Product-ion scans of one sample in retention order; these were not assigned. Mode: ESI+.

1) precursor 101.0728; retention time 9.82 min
mass/charge, Relative intensity
87.8618, 0.020
101.0721, 1.000

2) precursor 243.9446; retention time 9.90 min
mass/charge, Relative intensity
107.9698, 1.000
174.9208, 0.250
175.0332, 0.507
242.2785, 0.464

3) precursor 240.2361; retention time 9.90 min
mass/charge, Relative intensity
165.0802, 0.320
174.0120, 0.210
179.1835, 0.245
198.2207, 0.245
240.2321, 1.000

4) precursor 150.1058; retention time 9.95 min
mass/charge, Relative intensity
76.9987, 0.417
109.0680, 0.757
110.0804, 0.931
111.0223, 1.000
133.1435, 0.157

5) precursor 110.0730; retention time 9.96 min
mass/charge, Relative intensity
74.9771, 0.263
87.8740, 0.087
88.0041, 0.034
88.0237, 0.126
89.8777, 0.019
92.9413, 0.112
97.0316, 0.346
98.0067, 0.102
100.0116, 0.117
100.0311, 0.081
104.0175, 0.014
110.0714, 1.000

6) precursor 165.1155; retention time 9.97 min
mass/charge, Relative intensity
84.9640, 0.270
85.0704, 0.061
85.1181, 0.059
88.9546, 0.175
119.9699, 0.147
124.0878, 0.533
125.9848, 0.156
126.0815, 0.171
128.9620, 0.130
132.9911, 0.234
134.9610, 0.112
135.9711, 0.383
143.9958, 0.568
147.0887, 0.356
148.0875, 0.223
149.0823, 0.229
150.9518, 0.171
152.9710, 0.166
162.0066, 0.594
165.1154, 1.000

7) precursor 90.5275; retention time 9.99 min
mass/charge, Relative intensity
79.0195, 0.209
79.2717, 0.019
88.0241, 1.000
88.5236, 0.042
90.5256, 0.106

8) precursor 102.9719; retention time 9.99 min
mass/charge, Relative intensity
79.0166, 0.083
84.9611, 1.000
85.0029, 0.015
88.0233, 0.261
90.0202, 0.034
91.0274, 0.020
92.0199, 0.032
97.0299, 0.141
100.0349, 0.026
101.0328, 0.031
102.9709, 0.341

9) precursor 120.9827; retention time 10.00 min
mass/charge, Relative intensity
84.9600, 1.000
85.9633, 0.012
97.0301, 0.011
102.9708, 0.555
120.9811, 0.419

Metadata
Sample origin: Homo sapiens
MS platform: maXis
Sample: material: facial skin swab; method: C18 reverse phase, ESI positive, maXis; extract: ethanol-water 1:1; clinical group: healthy
Project: Shiseido skin samples
Keywords: skin, beauty products
